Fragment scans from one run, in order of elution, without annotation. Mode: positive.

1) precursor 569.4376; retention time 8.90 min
strong (>30%): 569.4401
medium (5-30%): 255.2206 282.2825 285.1705 501.3270 566.4771 566.5634 567.4728
weak (<5%): 350.2562 447.3559

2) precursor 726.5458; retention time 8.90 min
strong (>30%): 726.5519
weak (<5%): 101.0566 175.1275 227.2034 307.2553 385.7368 393.2817 526.3849 723.5537 723.6646

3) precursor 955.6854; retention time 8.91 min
strong (>30%): 227.1997
medium (5-30%): 228.1210 228.2061 474.9088 552.6262 795.5394 950.3596 951.6172 953.6516 955.6765

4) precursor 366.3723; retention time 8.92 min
strong (>30%): 366.3729
medium (5-30%): 95.0811 97.1085 181.1610 184.1684 228.1197 241.1940 324.1450 331.3555 349.3289

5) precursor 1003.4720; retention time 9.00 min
strong (>30%): 845.5948 846.5938
medium (5-30%): 847.6000 1003.4755
weak (<5%): 228.2015 411.0012 802.6113 816.5812

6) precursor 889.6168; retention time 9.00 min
strong (>30%): 227.2013 801.5646 802.5758 889.6228
medium (5-30%): 213.0168 269.7974 297.1628 441.3180 679.4479 886.5709

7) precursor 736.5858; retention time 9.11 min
strong (>30%): 227.1996 736.5931
medium (5-30%): 299.0554 733.5163 734.5352
weak (<5%): 115.0724 117.0878 177.1356 228.2017 278.0900

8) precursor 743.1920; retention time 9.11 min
strong (>30%): 239.0917 281.0525 299.0585 429.0889 503.1029 504.1110
medium (5-30%): 341.0189 355.0681 359.0270 505.1002

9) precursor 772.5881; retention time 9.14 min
strong (>30%): 227.2009 772.5930
medium (5-30%): 218.8349 228.2023
weak (<5%): 228.1188 372.1714 441.7819 515.2529 711.5292 771.0759

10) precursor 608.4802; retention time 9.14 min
strong (>30%): 608.4858
medium (5-30%): 190.9072 268.1129 299.0674 306.2434 324.2827 520.8532 550.6207
weak (<5%): 269.9607 520.9319

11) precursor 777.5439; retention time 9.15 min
strong (>30%): 777.5495
weak (<5%): 228.1202 259.2328 264.2586 283.0336 297.0761 353.0208 371.1039 691.4403 773.5848

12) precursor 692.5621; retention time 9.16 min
strong (>30%): 690.4960 692.5687
medium (5-30%): 193.0452 203.1808 227.2058 309.2349 553.4199 638.7411 689.4981 689.5402

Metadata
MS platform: maXis
Run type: blank
Data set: skin swabs
Accession: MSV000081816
